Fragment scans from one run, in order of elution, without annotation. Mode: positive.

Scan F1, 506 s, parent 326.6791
mz[86.0996]=110
mz[99.0445]=113
mz[104.1109]=255
mz[105.0733]=116
mz[167.0173]=106
mz[167.0454]=200
mz[184.0751]=541
mz[198.9684]=145
mz[205.1240]=116
mz[228.9776]=158
mz[268.2168]=106
mz[290.1623]=999
mz[296.0631]=210
mz[326.6812]=261

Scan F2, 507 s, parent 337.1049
mz[130.9621]=520
mz[158.0404]=640
mz[181.0255]=500
mz[184.0754]=999
mz[223.9992]=840
mz[225.1615]=640
mz[257.9409]=640
mz[263.0273]=539
mz[267.1130]=520
mz[270.1008]=520
mz[275.0358]=640
mz[289.1102]=659
mz[290.9133]=520
mz[317.1761]=659

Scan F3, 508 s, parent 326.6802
mz[104.1081]=315
mz[108.0873]=144
mz[141.0744]=154
mz[154.9411]=130
mz[171.1180]=185
mz[184.0727]=291
mz[198.9681]=195
mz[213.7605]=130
mz[228.9741]=157
mz[240.1017]=202
mz[281.1509]=277
mz[290.1624]=999
mz[301.1741]=195
mz[310.1738]=226

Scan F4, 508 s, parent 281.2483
mz[83.0860]=673
mz[104.1075]=449
mz[109.1019]=999
mz[125.0014]=516
mz[131.0014]=572
mz[133.0997]=505
mz[136.9325]=516
mz[137.0967]=494
mz[139.1098]=460
mz[184.0748]=808
mz[228.9835]=954
mz[240.1014]=774
mz[245.2294]=842
mz[260.1302]=572

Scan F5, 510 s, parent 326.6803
mz[112.9931]=652
mz[131.0013]=434
mz[153.0649]=420
mz[184.0730]=999
mz[223.9969]=463
mz[228.9812]=608
mz[231.1473]=622
mz[245.1387]=420
mz[281.1102]=536
mz[290.1637]=724
mz[291.1767]=608
mz[292.1301]=463
mz[293.6879]=434
mz[326.6761]=695

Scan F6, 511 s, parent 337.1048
mz[131.0050]=81
mz[139.0086]=152
mz[157.0154]=110
mz[169.0117]=92
mz[182.0784]=92
mz[191.1458]=92
mz[233.9219]=106
mz[263.0076]=103
mz[282.0218]=177
mz[287.0753]=81
mz[289.0591]=78
mz[319.2126]=110
mz[335.2148]=92
mz[337.1035]=999

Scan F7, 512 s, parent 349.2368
mz[81.0712]=78
mz[116.0596]=81
mz[124.9667]=84
mz[164.8939]=94
mz[165.0713]=110
mz[166.9846]=107
mz[184.9846]=110
mz[241.0209]=74
mz[251.0485]=100
mz[305.0452]=78
mz[312.9433]=84
mz[328.2015]=142
mz[347.2554]=126
mz[349.2354]=999

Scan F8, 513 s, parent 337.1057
mz[115.9576]=123
mz[132.9954]=86
mz[142.1180]=86
mz[151.0035]=123
mz[153.1435]=92
mz[191.1080]=86
mz[224.0593]=98
mz[262.9384]=92
mz[263.1309]=83
mz[278.0992]=89
mz[279.0823]=89
mz[284.1660]=107
mz[335.1529]=83
mz[337.1094]=999

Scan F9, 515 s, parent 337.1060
mz[160.1282]=59
mz[165.0879]=83
mz[168.9908]=69
mz[179.0715]=64
mz[187.0788]=76
mz[202.9888]=81
mz[263.0237]=78
mz[266.9772]=67
mz[274.9555]=59
mz[285.9867]=78
mz[294.2382]=64
mz[304.1882]=69
mz[317.2143]=67
mz[337.1055]=999

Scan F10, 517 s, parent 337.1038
mz[130.9981]=67
mz[137.0570]=72
mz[152.0442]=69
mz[227.1049]=105
mz[247.0510]=139
mz[251.0978]=69
mz[262.9904]=86
mz[263.0107]=111
mz[291.9246]=72
mz[294.2427]=67
mz[303.1750]=67
mz[319.2789]=178
mz[335.3229]=69
mz[337.1033]=999

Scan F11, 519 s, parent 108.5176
mz[87.0013]=999
mz[90.9487]=252
mz[96.0085]=318
mz[101.9606]=373
mz[106.0143]=395

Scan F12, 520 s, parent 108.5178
mz[77.9998]=451
mz[82.9843]=612
mz[87.0036]=999
mz[93.0148]=596
mz[96.0106]=370
mz[97.0242]=370
mz[98.0074]=483

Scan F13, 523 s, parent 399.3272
mz[85.0271]=167
mz[175.1447]=130
mz[177.1728]=83
mz[189.1596]=81
mz[212.9526]=73
mz[221.1394]=79
mz[277.2185]=81
mz[283.2623]=90
mz[286.2623]=75
mz[345.1470]=85
mz[351.2083]=79
mz[397.2327]=138
mz[397.3078]=83
mz[399.3270]=999

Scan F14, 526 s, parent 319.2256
mz[97.0629]=121
mz[115.0362]=149
mz[118.9256]=149
mz[184.9914]=116
mz[188.9627]=125
mz[214.1254]=214
mz[223.0481]=125
mz[225.9543]=112
mz[266.0558]=121
mz[290.0213]=116
mz[298.9198]=153
mz[303.0298]=135
mz[312.9468]=125
mz[319.2296]=999

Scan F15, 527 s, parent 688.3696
mz[166.0492]=532
mz[196.0615]=424
mz[214.0707]=999
mz[232.0733]=120
mz[341.3065]=793
mz[342.3069]=253
mz[527.3156]=120
mz[604.3235]=476
mz[634.3348]=220
mz[652.3405]=407
mz[670.3508]=513
mz[670.3954]=133
mz[671.3649]=181
mz[688.3654]=515

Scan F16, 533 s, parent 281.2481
mz[121.0628]=59
mz[121.1014]=39
mz[142.1206]=27
mz[147.0239]=27
mz[149.0224]=23
mz[151.1161]=25
mz[173.0948]=32
mz[181.1239]=31
mz[193.0515]=41
mz[199.1813]=31
mz[225.1821]=34
mz[239.1232]=26
mz[248.1425]=28
mz[281.2478]=999

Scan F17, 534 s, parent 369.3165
mz[114.0998]=195
mz[189.1661]=127
mz[241.1172]=136
mz[267.1313]=156
mz[273.8898]=132
mz[276.9344]=185
mz[294.0102]=132
mz[308.2390]=156
mz[327.1032]=151
mz[333.9705]=166
mz[338.3681]=132
mz[351.3090]=229
mz[365.1074]=244
mz[369.3134]=999

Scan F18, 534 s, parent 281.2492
mz[83.0844]=68
mz[107.0824]=59
mz[125.0001]=47
mz[143.1027]=43
mz[157.1073]=41
mz[168.0375]=47
mz[172.9521]=51
mz[225.1849]=106
mz[240.0966]=45
mz[241.0987]=63
mz[247.2488]=78
mz[259.9048]=55
mz[270.1435]=68
mz[281.2480]=999

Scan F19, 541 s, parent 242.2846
mz[115.9638]=74
mz[131.0049]=74
mz[131.9768]=80
mz[134.1109]=86
mz[159.0474]=86
mz[161.9671]=71
mz[168.9791]=65
mz[197.9913]=110
mz[201.0809]=71
mz[238.9317]=89
mz[242.2870]=999

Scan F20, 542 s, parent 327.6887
mz[86.0984]=85
mz[104.1070]=117
mz[109.0998]=87
mz[131.0030]=110
mz[162.9491]=101
mz[167.0211]=144
mz[184.0758]=399
mz[201.1328]=85
mz[210.9639]=94
mz[282.1367]=101
mz[291.1690]=408
mz[299.6776]=218
mz[310.3116]=121
mz[327.6883]=999

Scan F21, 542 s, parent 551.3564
mz[86.0953]=31
mz[104.1061]=145
mz[167.0197]=36
mz[184.0738]=214
mz[199.0980]=28
mz[489.2932]=91
mz[506.3299]=28
mz[506.3699]=24
mz[524.3630]=32
mz[525.2680]=26
mz[542.2692]=27
mz[548.3633]=126
mz[549.3652]=36
mz[551.3542]=999

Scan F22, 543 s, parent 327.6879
mz[95.0167]=94
mz[112.9896]=89
mz[130.0283]=57
mz[136.9272]=55
mz[146.0599]=62
mz[149.0010]=55
mz[149.0994]=58
mz[184.0718]=364
mz[281.2923]=66
mz[291.1693]=215
mz[299.6735]=188
mz[300.1720]=136
mz[310.3124]=63
mz[327.6885]=999

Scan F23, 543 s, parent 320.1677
mz[150.0543]=368
mz[180.9592]=551
mz[184.0728]=460
mz[245.9960]=333
mz[260.0163]=391
mz[274.0134]=356
mz[278.0223]=356
mz[282.1701]=356
mz[284.0226]=379
mz[291.1706]=873
mz[299.0961]=402
mz[308.0287]=379
mz[309.1664]=471
mz[309.6649]=999

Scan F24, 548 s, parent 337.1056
mz[76.0406]=151
mz[95.0758]=154
mz[97.0992]=136
mz[141.0944]=143
mz[156.8936]=143
mz[236.9310]=132
mz[246.2339]=147
mz[254.2110]=132
mz[254.9515]=140
mz[263.2454]=187
mz[304.9342]=140
mz[320.2543]=165
mz[335.2304]=191
mz[337.1041]=999

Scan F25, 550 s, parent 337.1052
mz[174.9386]=88
mz[177.1685]=105
mz[207.0038]=98
mz[217.0089]=95
mz[226.9573]=95
mz[246.2282]=105
mz[262.0034]=105
mz[264.9025]=128
mz[267.0623]=98
mz[267.1738]=91
mz[267.9862]=111
mz[335.0318]=98
mz[335.2112]=101
mz[337.1077]=999

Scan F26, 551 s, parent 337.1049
mz[81.0696]=67
mz[123.1116]=67
mz[152.1115]=101
mz[160.9179]=78
mz[175.0043]=71
mz[179.1442]=105
mz[184.0683]=91
mz[192.1822]=71
mz[205.0451]=115
mz[213.0743]=74
mz[258.9317]=88
mz[289.2449]=108
mz[300.9159]=71
mz[337.1047]=999

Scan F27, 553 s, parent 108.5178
mz[77.9986]=409
mz[86.8815]=227
mz[86.9241]=114
mz[87.0021]=265
mz[87.0541]=227
mz[88.0047]=280
mz[90.9479]=227
mz[95.0083]=242
mz[96.0106]=999
mz[98.0173]=257
mz[99.0129]=325
mz[105.0178]=454

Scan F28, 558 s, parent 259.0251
mz[131.0000]=399
mz[149.0118]=416
mz[166.9788]=263
mz[175.0312]=118
mz[184.9911]=460
mz[186.9974]=131
mz[202.0060]=145
mz[202.9971]=215
mz[213.0079]=127
mz[223.0499]=999
mz[224.0554]=171
mz[227.0573]=127
mz[231.0831]=145
mz[257.1388]=153

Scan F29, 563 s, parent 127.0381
mz[84.9369]=86
mz[84.9592]=304
mz[100.9890]=99
mz[108.0427]=61
mz[108.9615]=64
mz[109.0498]=54
mz[115.0259]=170
mz[116.9741]=115
mz[117.9659]=224
mz[118.9551]=64
mz[127.0371]=999

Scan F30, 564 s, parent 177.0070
mz[82.9797]=128
mz[131.0047]=392
mz[134.0129]=128
mz[135.0077]=116
mz[135.9272]=227
mz[137.9663]=132
mz[149.0120]=694
mz[153.9400]=355
mz[157.0736]=132
mz[160.9057]=124
mz[164.0973]=120
mz[167.0262]=644
mz[170.9856]=116
mz[177.0069]=999

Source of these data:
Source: Mus musculus
Mass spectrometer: maXis
Sample: treatment: saline, Streptococcus; material: liver
Study: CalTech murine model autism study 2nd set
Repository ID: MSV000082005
